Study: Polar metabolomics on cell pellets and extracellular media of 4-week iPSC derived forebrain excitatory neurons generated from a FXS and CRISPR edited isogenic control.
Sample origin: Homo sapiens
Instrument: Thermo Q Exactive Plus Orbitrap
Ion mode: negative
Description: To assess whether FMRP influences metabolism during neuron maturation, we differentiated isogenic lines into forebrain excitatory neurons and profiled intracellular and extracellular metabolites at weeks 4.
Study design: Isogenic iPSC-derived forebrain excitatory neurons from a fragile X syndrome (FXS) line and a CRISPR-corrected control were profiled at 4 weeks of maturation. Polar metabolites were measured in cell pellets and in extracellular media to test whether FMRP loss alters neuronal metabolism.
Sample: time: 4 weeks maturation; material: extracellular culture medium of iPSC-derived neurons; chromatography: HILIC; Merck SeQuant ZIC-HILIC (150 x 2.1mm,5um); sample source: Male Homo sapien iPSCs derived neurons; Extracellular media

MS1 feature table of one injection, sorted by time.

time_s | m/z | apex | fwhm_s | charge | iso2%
148 | 127.075 | 9.0e4 | 13 | - | -
148 | 175.098 | 8.8e4 | 11 | - | -
149 | 162.893 | 6.8e5 | 14 | - | -
149 | 160.896 | 6.1e5 | 14 | - | -
149 | 120.900 | 5.4e5 | 14 | - | -
149 | 309.102 | 5.2e5 | 6 | 1 | -
149 | 143.035 | 2.8e5 | 27 | - | -
149 | 185.046 | 2.5e5 | 20 | - | -
149 | 157.086 | 2.4e5 | 21 | - | -
149 | 236.093 | 2.4e5 | 6 | 1 | -
149 | 85.065 | 2.2e5 | 9 | - | -
149 | 223.073 | 2.1e5 | 18 | - | -
149 | 128.071 | 2.1e5 | 19 | - | -
149 | 251.105 | 1.9e5 | 17 | - | -
149 | 202.109 | 1.8e5 | 14 | - | -
149 | 266.116 | 1.4e5 | 18 | - | -
149 | 214.109 | 1.4e5 | 24 | - | -
149 | 189.089 | 1.3e5 | 10 | - | -
149 | 315.181 | 1.2e5 | 4 | - | -
149 | 196.010 | 1.1e5 | 9 | - | -
149 | 99.008 | 9.6e4 | 9 | - | -
149 | 215.057 | 9.5e4 | 24 | - | -
149 | 238.073 | 9.4e4 | 7 | - | -
149 | 226.092 | 9.3e4 | 4 | - | -
149 | 300.182 | 9.0e4 | 6 | - | -
149 | 244.120 | 8.8e4 | 11 | - | -
149 | 71.012 | 8.4e4 | 6 | - | -
150 | 254.105 | 9.2e4 | 17 | - | -
150 | 508.122 | 8.6e4 | 6 | - | -
151 | 129.050 | 2.9e5 | 10 | - | -
151 | 134.006 | 2.0e5 | 16 | - | -
151 | 100.998 | 2.0e5 | 24 | - | -
151 | 123.030 | 1.7e5 | 21 | - | -
151 | 146.024 | 1.5e5 | 40 | - | -
151 | 885.236 | 1.3e5 | 6 | - | -
151 | 168.041 | 1.1e5 | 20 | - | -
151 | 178.073 | 1.1e5 | 24 | - | -
151 | 240.100 | 8.6e4 | 20 | - | -
152 | 117.020 | 5.1e5 | 21 | - | -
152 | 225.089 | 4.9e5 | 25 | - | -
152 | 76.003 | 4.3e5 | 19 | - | -
152 | 228.089 | 3.7e5 | 25 | 1 | -
152 | 147.030 | 3.6e5 | 27 | - | -
152 | 239.105 | 2.6e5 | 19 | - | -
152 | 237.089 | 2.6e5 | 25 | - | -
152 | 164.890 | 2.3e5 | 13 | - | -
152 | 115.014 | 2.3e5 | 23 | - | -
152 | 241.084 | 2.2e5 | 25 | - | -
152 | 229.084 | 1.9e5 | 17 | - | -
152 | 252.100 | 1.9e5 | 17 | - | -
152 | 149.054 | 1.8e5 | 26 | - | -
152 | 232.084 | 1.8e5 | 18 | - | -
152 | 227.105 | 1.7e5 | 17 | - | -
152 | 244.084 | 1.6e5 | 10 | - | -
152 | 240.089 | 1.6e5 | 17 | - | -
152 | 187.081 | 1.5e5 | 9 | - | -
152 | 197.058 | 1.4e5 | 13 | - | -
152 | 267.100 | 1.4e5 | 11 | - | -
152 | 227.068 | 1.4e5 | 6 | - | -
152 | 181.051 | 1.2e5 | 21 | - | -
152 | 121.003 | 1.2e5 | 26 | - | -
152 | 194.057 | 1.1e5 | 16 | - | -
152 | 215.105 | 1.1e5 | 11 | - | -
152 | 176.093 | 1.0e5 | 13 | - | -
152 | 222.078 | 1.0e5 | 17 | - | -
152 | 231.100 | 1.0e5 | 14 | - | -
152 | 258.100 | 9.7e4 | 9 | - | -
152 | 259.095 | 9.2e4 | 7 | - | -
152 | 294.111 | 8.9e4 | 7 | - | -
152 | 271.132 | 8.6e4 | 6 | - | -
154 | 121.029 | 3.4e5 | 13 | - | -
154 | 104.024 | 2.6e5 | 26 | - | -
154 | 109.003 | 1.6e5 | 19 | - | -
154 | 219.088 | 1.3e5 | 29 | - | -
154 | 172.991 | 1.2e5 | 11 | - | -
154 | 99.055 | 1.1e5 | 27 | - | -
154 | 99.044 | 1.0e5 | 16 | - | -
154 | 156.066 | 9.4e4 | 7 | - | -
154 | 110.071 | 8.9e4 | 24 | - | -
155 | 153.066 | 1.5e5 | 21 | - | -
155 | 88.577 | 1.4e5 | 13 | - | -
155 | 421.073 | 1.1e5 | 51 | - | -
155 | 99.522 | 1.1e5 | 39 | - | -
155 | 78.955 | 9.4e4 | 17 | - | -
155 | 139.061 | 8.8e4 | 26 | - | -
156 | 100.984 | 1.0e5 | 39 | - | -
156 | 180.033 | 9.5e4 | 17 | - | -
156 | 397.832 | 8.6e4 | 10 | 3 | -
156 | 151.039 | 8.5e4 | 6 | - | -
157 | 498.013 | 2.1e5 | 53 | - | -
157 | 242.105 | 1.8e5 | 19 | - | -
158 | 121.059 | 1.9e5 | 24 | - | -
158 | 401.096 | 1.5e5 | 36 | - | -
158 | 192.077 | 1.3e5 | 27 | - | -
158 | 168.077 | 1.1e5 | 20 | - | -
158 | 170.072 | 1.1e5 | 29 | - | -
158 | 231.088 | 1.0e5 | 7 | - | -
158 | 186.041 | 1.0e5 | 6 | - | -
158 | 148.070 | 9.3e4 | 13 | - | -
158 | 398.060 | 4.5e5 | 39 | - | -
159 | 230.105 | 3.1e5 | 17 | - | -
159 | 243.100 | 2.8e5 | 18 | - | -
159 | 799.188 | 2.7e5 | 24 | - | -
159 | 226.073 | 2.3e5 | 17 | - | -
159 | 255.100 | 2.2e5 | 19 | - | -
159 | 213.078 | 2.1e5 | 27 | - | -
159 | 257.116 | 1.7e5 | 19 | - | -
159 | 201.089 | 1.6e5 | 29 | - | -
159 | 220.084 | 1.6e5 | 26 | - | -
159 | 230.068 | 1.5e5 | 18 | - | -
159 | 269.116 | 1.5e5 | 17 | - | -
159 | 234.100 | 1.5e5 | 3 | - | -
159 | 226.109 | 1.3e5 | 7 | - | -
159 | 139.014 | 1.2e5 | 4 | - | -
159 | 282.111 | 1.2e5 | 17 | - | -
159 | 296.127 | 1.1e5 | 3 | - | -
159 | 107.060 | 1.1e5 | 7 | - | -
159 | 93.019 | 9.8e4 | 9 | - | -
159 | 232.120 | 9.6e4 | 4 | - | -
159 | 103.029 | 9.5e4 | 10 | - | -
161 | 131.070 | 1.6e5 | 26 | - | -
161 | 83.032 | 8.6e4 | 9 | - | -
161 | 398.109 | 2.6e5 | 39 | - | -
161 | 398.123 | 1.3e5 | 47 | - | -
162 | 121.028 | 3.1e5 | 14 | - | -
162 | 149.000 | 1.3e5 | 16 | - | -
162 | 115.058 | 8.7e4 | 6 | - | -
164 | 371.060 | 2.7e5 | 17 | 1 | -
164 | 241.120 | 1.1e5 | 14 | - | -
165 | 212.075 | 1.2e5 | 43 | - | -
165 | 71.012 | 9.9e4 | 11 | - | -
165 | 192.066 | 8.7e4 | 17 | - | -
166 | 735.227 | 1.6e5 | 20 | 1 | -
166 | 123.044 | 8.8e4 | 11 | - | -
167 | 420.070 | 6.4e5 | 51 | - | -
169 | 198.539 | 1.2e5 | 23 | - | -
171 | 95.979 | 1.1e5 | 44 | - | -
172 | 83.013 | 9.3e4 | 42 | - | -
174 | 117.019 | 6.1e5 | 6 | - | -
174 | 94.003 | 5.6e5 | 6 | - | -
174 | 243.100 | 2.8e5 | 4 | - | -
174 | 232.084 | 2.4e5 | 3 | - | -
174 | 336.132 | 2.3e5 | 25 | - | -
174 | 118.004 | 2.2e5 | 6 | - | -
174 | 223.073 | 2.2e5 | 5 | - | -
174 | 100.998 | 1.9e5 | 6 | - | -
174 | 207.088 | 1.9e5 | 6 | - | -
174 | 253.084 | 1.8e5 | 3 | - | -
174 | 229.084 | 1.8e5 | 14 | - | -
174 | 109.003 | 1.8e5 | 7 | - | -
174 | 251.105 | 1.7e5 | 6 | - | -
174 | 227.104 | 1.7e5 | 11 | - | -
174 | 266.116 | 1.6e5 | 6 | - | -
174 | 106.036 | 1.6e5 | 21 | - | -
174 | 158.081 | 1.5e5 | 59 | - | -
174 | 219.088 | 1.5e5 | 6 | - | -
174 | 192.088 | 1.4e5 | 4 | - | -
174 | 226.084 | 1.4e5 | 3 | - | -
174 | 134.054 | 1.4e5 | 16 | - | -
174 | 195.067 | 1.3e5 | 7 | - | -
174 | 267.100 | 1.3e5 | 7 | - | -
174 | 216.052 | 1.3e5 | 4 | - | -
174 | 222.078 | 1.3e5 | 3 | - | -
174 | 103.029 | 1.3e5 | 7 | - | -
174 | 214.109 | 1.3e5 | 13 | - | -
174 | 179.093 | 1.2e5 | 4 | - | -
174 | 135.050 | 1.2e5 | 51 | - | -
174 | 187.081 | 1.1e5 | 6 | - | -
174 | 176.065 | 1.1e5 | 7 | - | -
174 | 240.100 | 1.1e5 | 10 | - | -
174 | 96.019 | 1.1e5 | 7 | - | -
174 | 282.111 | 1.1e5 | 12 | - | -
174 | 180.041 | 1.1e5 | 14 | - | -
174 | 254.105 | 1.1e5 | 7 | - | -
174 | 213.186 | 1.1e5 | 43 | - | -
174 | 147.075 | 1.1e5 | 6 | - | -
174 | 127.014 | 1.1e5 | 10 | - | -
174 | 256.095 | 1.0e5 | 4 | - | -
174 | 258.100 | 1.0e5 | 13 | - | -
174 | 125.054 | 1.0e5 | 11 | - | -
174 | 181.051 | 1.0e5 | 6 | - | -
174 | 148.070 | 1.0e5 | 13 | - | -
174 | 294.111 | 9.9e4 | 10 | - | -
174 | 83.032 | 9.7e4 | 16 | - | -
174 | 242.068 | 9.7e4 | 6 | - | -
174 | 93.019 | 9.7e4 | 11 | - | -
174 | 174.086 | 9.5e4 | 7 | - | -
174 | 234.100 | 9.5e4 | 4 | - | -
174 | 231.100 | 9.5e4 | 4 | - | -
174 | 238.085 | 9.4e4 | 13 | - | -
174 | 199.081 | 9.1e4 | 14 | - | -
174 | 239.069 | 8.9e4 | 11 | - | -
174 | 139.014 | 8.9e4 | 6 | - | -
174 | 273.111 | 8.5e4 | 6 | - | -
174 | 131.060 | 8.4e4 | 7 | - | -
175 | 819.165 | 1.6e5 | 43 | - | -
175 | 398.030 | 8.7e4 | 9 | - | -
175 | 152.057 | 8.6e4 | 14 | - | -
176 | 124.062 | 2.4e5 | 19 | - | -
176 | 204.124 | 1.7e5 | 20 | - | -
